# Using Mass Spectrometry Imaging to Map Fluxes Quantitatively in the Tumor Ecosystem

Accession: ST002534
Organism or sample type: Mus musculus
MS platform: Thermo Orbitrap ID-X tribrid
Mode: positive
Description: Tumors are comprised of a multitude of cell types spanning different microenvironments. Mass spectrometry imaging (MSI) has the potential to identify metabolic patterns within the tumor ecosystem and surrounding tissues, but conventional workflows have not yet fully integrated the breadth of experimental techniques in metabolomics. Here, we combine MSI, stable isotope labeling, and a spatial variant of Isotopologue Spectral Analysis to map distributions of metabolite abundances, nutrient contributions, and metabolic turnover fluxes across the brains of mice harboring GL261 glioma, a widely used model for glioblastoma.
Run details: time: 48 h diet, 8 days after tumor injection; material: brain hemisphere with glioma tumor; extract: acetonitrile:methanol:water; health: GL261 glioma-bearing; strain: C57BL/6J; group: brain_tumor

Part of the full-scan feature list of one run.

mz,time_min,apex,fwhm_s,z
826.655,0.76,1.4e5,12,-
795.631,0.76,1.2e5,10,1
825.651,0.76,1.1e5,12,-
854.569,0.76,1.0e5,12,1
823.645,0.76,1.0e5,13,-
822.642,0.76,1.0e5,12,-
740.590,0.76,1.0e5,18,-
185.117,0.76,1.0e5,8,-
756.642,0.76,9.9e4,18,-
728.559,0.76,9.6e4,8,-
759.651,0.76,9.6e4,13,-
86.952,0.76,9.1e4,10,-
824.648,0.76,8.9e4,15,-
760.585,0.78,1.3e7,17,1
734.570,0.78,4.7e6,17,1
782.570,0.78,3.2e6,17,1
763.595,0.78,3.1e6,17,1
810.601,0.78,2.8e6,13,1
806.570,0.78,2.5e6,15,1
786.601,0.78,1.5e6,15,1
785.581,0.78,1.2e6,17,1
771.622,0.78,1.2e6,17,-
758.570,0.78,1.1e6,17,1
773.628,0.78,1.1e6,17,-
770.618,0.78,9.9e5,15,-
772.625,0.78,9.7e5,15,-
775.635,0.78,9.3e5,17,-
732.554,0.78,9.1e5,17,1
774.632,0.78,9.1e5,17,-
769.615,0.78,7.7e5,17,-
768.611,0.78,6.8e5,17,-
767.608,0.78,6.1e5,17,-
84.509,0.78,5.4e5,17,-
737.580,0.78,5.2e5,18,1
837.611,0.78,3.9e5,12,1
794.609,0.78,3.9e5,17,-
795.613,0.78,3.5e5,15,1
173.477,0.78,3.0e5,8,-
817.606,0.78,2.9e5,12,-
816.603,0.78,2.7e5,13,-
749.618,0.78,2.6e5,18,1
745.607,0.78,2.3e5,17,-
748.615,0.78,2.2e5,13,-
84.621,0.78,2.1e5,12,-
740.582,0.78,1.9e5,17,-
744.603,0.78,1.9e5,12,-
802.655,0.78,1.7e5,12,-
81.618,0.78,1.7e5,12,-
803.658,0.78,1.7e5,8,-
797.638,0.78,1.6e5,10,-
799.646,0.78,1.6e5,15,-
783.662,0.78,1.6e5,18,-
800.648,0.78,1.4e5,12,-
823.627,0.78,1.3e5,10,-
799.627,0.78,1.3e5,12,-
755.639,0.78,1.2e5,8,-
84.844,0.78,1.1e5,10,-
746.570,0.78,1.1e5,13,1
794.629,0.78,1.0e5,12,-
761.658,0.78,9.2e4,8,-
720.587,0.78,9.1e4,12,-
719.581,0.78,9.0e4,17,-
119.085,0.78,9.0e4,5,-
336.326,0.81,1.9e5,15,-
464.358,0.81,1.6e5,10,-
784.666,0.81,1.5e5,13,-
742.590,0.81,1.5e5,12,-
113.059,0.81,1.2e5,8,-
827.658,0.81,1.2e5,12,1
718.577,0.81,1.2e5,15,-
352.321,0.81,1.2e5,15,-
754.634,0.81,1.1e5,12,-
774.600,0.81,1.0e5,8,-
570.283,0.81,9.6e4,10,1
746.607,0.84,4.2e5,18,1
791.599,0.84,2.3e5,15,-
745.597,0.84,2.1e5,15,-
743.593,0.84,2.1e5,17,-
354.337,0.84,2.1e5,15,1
372.347,0.84,2.0e5,13,1
732.610,0.84,1.9e5,22,-
741.588,0.84,1.8e5,15,1
801.652,0.84,1.8e5,17,-
790.596,0.84,1.7e5,15,-
744.593,0.84,1.7e5,18,-
798.641,0.84,1.5e5,12,-
706.538,0.84,1.5e5,18,1
703.575,0.84,1.2e5,15,-
789.682,0.84,1.0e5,12,1
432.228,0.84,9.4e4,10,-
805.666,0.84,9.0e4,13,1
415.203,0.87,2.1e5,12,-
267.172,0.87,1.0e5,10,-
788.595,0.87,9.6e4,18,-
244.191,0.87,8.9e4,7,-
415.212,0.89,3.1e6,15,1
113.060,0.89,2.7e5,8,-
247.154,0.89,2.6e5,10,-
119.086,0.89,1.7e5,13,-
226.180,0.89,1.6e5,12,-
432.238,0.92,1.7e6,17,1
228.196,0.92,4.3e5,10,1
473.265,0.92,3.5e5,15,1
251.185,0.92,3.3e5,8,-
217.107,0.92,2.0e5,7,-
286.310,0.92,1.5e5,12,-
281.138,0.92,1.2e5,15,-
309.227,0.92,1.1e5,10,-
315.134,0.92,9.1e4,7,-
123.080,0.92,9.1e4,19,-
448.342,0.95,1.3e6,12,1
426.358,0.95,6.2e5,12,1
731.606,0.95,4.1e5,22,-
526.293,0.95,3.3e5,12,1
729.591,0.95,2.8e5,19,1
194.146,0.95,2.7e5,5,1
212.143,0.95,2.7e5,10,1
428.373,0.95,2.2e5,12,-
544.340,0.95,2.1e5,12,-
176.074,0.95,2.0e5,7,-
502.293,0.95,1.6e5,12,1
529.303,0.95,1.6e5,8,1
568.340,0.95,1.5e5,14,1
175.132,0.95,1.5e5,7,-
115.075,0.95,1.4e5,7,-
412.383,0.95,1.1e5,12,-
524.371,0.98,5.6e5,12,1
258.279,0.98,5.5e5,10,1
522.356,0.98,5.3e5,12,1
525.365,0.98,2.3e5,12,-
424.342,0.98,1.9e5,10,1
92.036,0.98,1.9e5,22,-
209.138,0.98,1.7e5,7,-
410.376,0.98,1.3e5,10,-
503.364,0.98,1.3e5,10,-
482.324,0.98,1.2e5,12,1
448.333,0.98,9.2e4,8,-
496.340,1.01,1.5e6,10,1
499.350,1.01,6.0e5,10,1
400.342,1.01,5.3e5,12,1
230.248,1.01,3.7e5,9,-
122.096,1.01,3.4e5,7,-
210.170,1.01,2.2e5,7,-
398.327,1.01,1.9e5,12,1
372.311,1.01,1.9e5,9,-
505.370,1.01,1.7e5,10,-
509.383,1.01,1.7e5,14,-
506.374,1.01,1.5e5,10,-
507.377,1.01,1.5e5,10,-
527.381,1.01,1.5e5,12,1
215.125,1.01,1.5e5,15,-
504.367,1.01,1.3e5,10,-
511.390,1.01,1.3e5,12,-
502.360,1.01,1.3e5,10,-
510.387,1.01,1.2e5,10,-
408.369,1.01,1.2e5,10,-
409.372,1.01,8.8e4,14,-
193.141,1.04,4.3e5,12,-
443.233,1.04,1.8e5,9,1
508.380,1.04,1.7e5,10,-
117.090,1.04,1.5e5,10,-
370.295,1.04,1.3e5,7,-
239.149,1.07,1.2e6,5,-
133.085,1.07,1.0e5,9,-
152.071,1.07,9.5e4,5,-
114.091,1.09,2.1e6,4,-
232.154,1.09,2.3e5,5,-
236.168,1.09,2.0e5,5,-
234.161,1.09,1.9e5,5,-
212.091,1.09,1.1e5,9,-
144.982,1.12,6.8e5,9,-
171.113,1.12,3.3e5,9,-
146.980,1.12,3.0e5,7,-
235.913,1.12,1.6e5,6,-
194.085,1.12,1.5e5,9,-
144.980,1.12,9.6e4,13,-
114.091,1.16,1.4e6,11,-
212.095,1.16,1.4e6,11,1
123.054,1.16,3.0e5,6,-
104.071,1.16,1.2e5,9,-
338.342,1.19,9.2e4,15,1
123.055,1.25,3.0e6,8,1
92.037,1.25,5.8e5,11,1
123.054,1.25,5.1e5,8,1
151.097,1.25,3.7e5,11,-
80.049,1.31,1.7e5,11,-
122.095,1.56,1.5e5,8,-
81.045,1.66,1.5e5,39,-
122.096,1.72,1.3e6,13,1
524.371,1.72,1.2e5,15,1
136.112,1.72,1.2e5,8,-
122.095,1.75,2.5e5,13,1
496.340,1.78,6.0e5,11,1
136.112,1.78,2.9e5,6,1
91.054,1.78,1.5e5,7,-
522.356,1.78,1.0e5,17,1
92.037,1.82,8.1e5,36,-
499.350,1.82,2.7e5,11,1
130.086,1.82,1.8e5,9,1
80.049,1.85,6.6e5,7,1
170.117,1.85,2.5e5,5,-
303.114,1.85,2.5e5,5,-
304.117,1.85,2.2e5,5,-
298.097,1.85,2.0e5,5,-
305.120,1.85,1.9e5,5,-
306.124,1.85,1.3e5,5,-
80.049,1.85,1.3e5,7,-
310.201,1.85,1.1e5,5,-
635.159,1.85,1.1e5,5,-
92.037,1.88,8.3e5,13,-
91.029,1.88,1.7e5,27,-
114.066,1.88,9.7e4,81,1
81.045,1.90,1.9e5,70,1
92.037,1.94,7.5e5,18,-
220.118,1.97,1.3e6,13,1
242.284,2.03,1.1e6,31,1
220.115,2.03,1.3e5,14,1
92.036,2.09,1.9e5,18,-
242.280,2.09,1.5e5,23,1
402.409,2.12,1.1e5,37,1
246.170,2.15,6.9e5,14,1
214.250,2.21,1.5e5,15,1
91.029,2.27,1.6e5,40,-
214.250,2.46,4.9e5,19,1
92.036,2.46,2.6e5,21,-
214.253,2.52,3.0e6,28,1
388.394,2.52,1.6e5,17,1
374.378,2.52,1.6e5,31,-
138.068,2.52,1.6e5,9,-
232.154,2.55,1.1e6,15,1
268.099,2.55,1.0e6,9,-
92.037,2.55,9.7e5,44,-
236.168,2.55,9.2e5,17,1
234.161,2.55,8.8e5,17,-
361.357,2.55,4.6e5,27,-
235.164,2.55,3.5e5,15,-
326.378,2.55,2.5e5,28,-
79.042,2.55,2.2e5,78,-
332.325,2.58,6.0e5,6,-
201.039,2.58,1.5e5,15,-
272.113,2.58,1.0e5,7,-
139.072,2.61,2.9e5,9,-
268.104,2.64,1.3e7,20,1
273.121,2.64,5.6e6,20,-
136.062,2.64,3.9e6,16,1
274.124,2.64,2.2e6,18,-
275.127,2.64,1.7e6,18,-
272.117,2.64,1.5e6,20,-
271.114,2.64,1.3e6,18,-
276.131,2.64,1.0e6,16,-
277.134,2.64,3.7e5,20,1
269.101,2.64,2.7e5,18,1
140.075,2.64,2.1e5,11,1
479.192,2.64,1.3e5,14,-
268.100,2.70,1.3e6,11,1
273.116,2.70,5.6e5,18,1
136.060,2.70,5.3e5,16,-
272.113,2.70,1.3e5,11,-
271.109,2.70,1.2e5,7,-
361.359,2.73,9.5e5,35,-
360.345,2.73,1.8e5,13,-
360.356,2.82,3.4e6,40,-
173.477,2.82,9.9e5,7,-
90.090,2.82,1.6e5,32,-
360.362,2.85,4.6e7,39,1
114.066,2.85,1.1e6,12,-
79.042,2.85,1.6e5,12,-
210.133,2.85,1.6e5,7,-
332.325,2.88,1.4e7,16,-
360.349,2.91,4.0e5,19,-
333.321,2.97,5.4e5,24,-
173.477,2.99,2.7e6,12,-
212.095,2.99,8.2e5,21,-
298.347,2.99,4.3e5,14,-
122.096,2.99,2.9e5,59,-
91.054,2.99,2.6e5,15,-
332.325,3.08,2.7e7,14,-
332.322,3.08,7.6e6,14,1
83.082,3.08,1.1e6,19,-
335.341,3.08,9.3e5,39,-
346.347,3.11,3.4e5,31,-
79.042,3.11,2.8e5,15,-
139.052,3.14,6.2e5,19,-
332.331,3.16,3.2e8,46,1
138.049,3.16,1.4e6,9,-
83.082,3.16,1.3e6,24,-
83.333,3.16,4.0e5,46,-
220.145,3.19,4.1e5,19,-
221.149,3.22,3.3e5,15,-
137.044,3.25,1.7e6,17,-
219.142,3.25,1.9e5,10,-
137.046,3.28,9.3e6,17,-
139.053,3.28,2.5e6,15,-
140.056,3.28,1.5e6,12,-
141.059,3.28,7.1e5,15,-
138.049,3.31,2.6e6,14,-
92.037,3.31,8.5e5,29,-
218.139,3.31,3.9e5,27,-
159.028,3.31,1.9e5,12,-
240.268,3.37,4.3e5,43,-
318.315,3.39,8.4e5,27,-
122.096,3.39,1.9e5,12,-
333.323,3.42,7.8e5,22,-
91.054,3.45,3.9e5,34,-
304.295,3.48,2.6e7,12,-
173.477,3.48,2.9e6,12,-
212.237,3.48,7.0e5,10,-
79.042,3.48,2.8e5,12,-
120.080,3.51,7.4e5,17,-
166.086,3.54,1.7e6,9,-
166.086,3.59,2.7e6,12,-
304.300,3.62,3.6e8,36,1
173.477,3.62,3.1e6,14,-
76.074,3.62,1.6e6,33,-
91.052,3.62,1.1e6,60,-
212.237,3.62,6.6e5,19,-
76.325,3.62,3.1e5,38,-
304.289,3.65,3.2e6,26,-
120.081,3.65,3.1e6,14,-
173.478,3.65,2.5e6,21,-
92.037,3.65,8.4e5,10,-
304.279,3.65,6.1e5,24,-
91.054,3.65,5.2e5,24,-
304.283,3.68,8.9e5,27,-
305.293,3.71,1.2e6,33,-
167.089,3.71,2.9e5,10,-
304.286,3.76,1.4e6,38,-
92.037,3.85,7.4e5,10,-
256.300,3.88,5.8e5,23,-
118.086,3.91,6.0e6,7,-
118.085,3.91,1.0e6,10,-
305.298,3.94,4.1e6,14,-
333.328,3.94,1.0e6,14,-
262.165,3.94,5.0e5,16,-
290.284,3.94,4.7e5,24,-
204.123,3.97,7.2e6,9,1
206.126,4.00,2.7e6,11,-
86.096,4.00,8.5e5,7,-
318.279,4.00,3.4e5,18,-
91.029,4.00,1.4e5,18,-
206.130,4.03,4.4e7,14,1
118.086,4.03,3.3e7,9,1
204.123,4.03,1.9e7,11,-
205.126,4.03,6.7e6,12,-
132.102,4.03,2.2e6,16,-
276.269,4.03,8.3e5,25,1
85.028,4.03,6.0e5,9,-
140.056,4.03,4.2e5,7,-
144.102,4.03,1.9e5,9,-
137.046,4.08,5.2e6,9,1
137.044,4.08,8.7e5,9,-
204.120,4.11,2.2e6,5,-
205.123,4.11,6.7e5,5,-
141.059,4.11,3.5e5,12,-
275.108,4.11,2.5e5,14,-
291.070,4.11,2.2e5,19,-
296.087,4.11,1.3e5,16,-
277.115,4.11,1.0e5,9,-
139.052,4.14,1.9e6,7,-
276.111,4.14,1.6e5,14,-
545.195,4.14,1.5e5,9,-
272.295,4.14,9.4e4,7,-
137.046,4.17,1.2e7,11,-
138.049,4.17,2.7e6,12,1
140.056,4.17,1.1e6,12,-
141.059,4.17,6.7e5,9,-
269.088,4.17,6.4e5,12,1
228.269,4.17,6.2e5,23,-
274.105,4.17,3.7e5,16,-
542.186,4.17,2.9e5,11,1
547.202,4.17,1.9e5,9,1
544.192,4.17,1.9e5,11,-
537.169,4.17,1.8e5,12,1
142.063,4.17,1.8e5,11,-
273.101,4.17,1.3e5,11,-
272.098,4.17,1.3e5,12,-
546.199,4.17,1.2e5,9,-
79.042,4.20,1.7e5,18,-
152.057,4.29,3.4e5,5,-
91.029,4.29,1.7e5,19,-
171.113,4.29,1.6e5,18,-
133.105,4.29,1.4e5,7,-
338.050,4.29,1.4e5,9,-
241.155,4.29,9.3e4,32,-
715.064,4.32,1.3e5,7,-
340.047,4.32,1.1e5,9,-
713.067,4.32,9.7e4,7,-
268.104,4.32,9.1e4,16,-
138.055,4.35,1.4e5,11,-
305.298,4.41,6.6e5,9,-
250.156,4.41,5.3e5,13,1
252.163,4.41,4.7e5,13,1
248.149,4.41,4.6e5,15,-
333.328,4.41,2.4e5,11,-
133.031,4.41,1.7e5,9,-
249.153,4.41,1.5e5,15,-
290.248,4.41,1.4e5,29,-
150.058,4.44,3.4e6,7,1
150.056,4.44,5.0e5,7,1
138.055,4.44,3.5e5,13,1
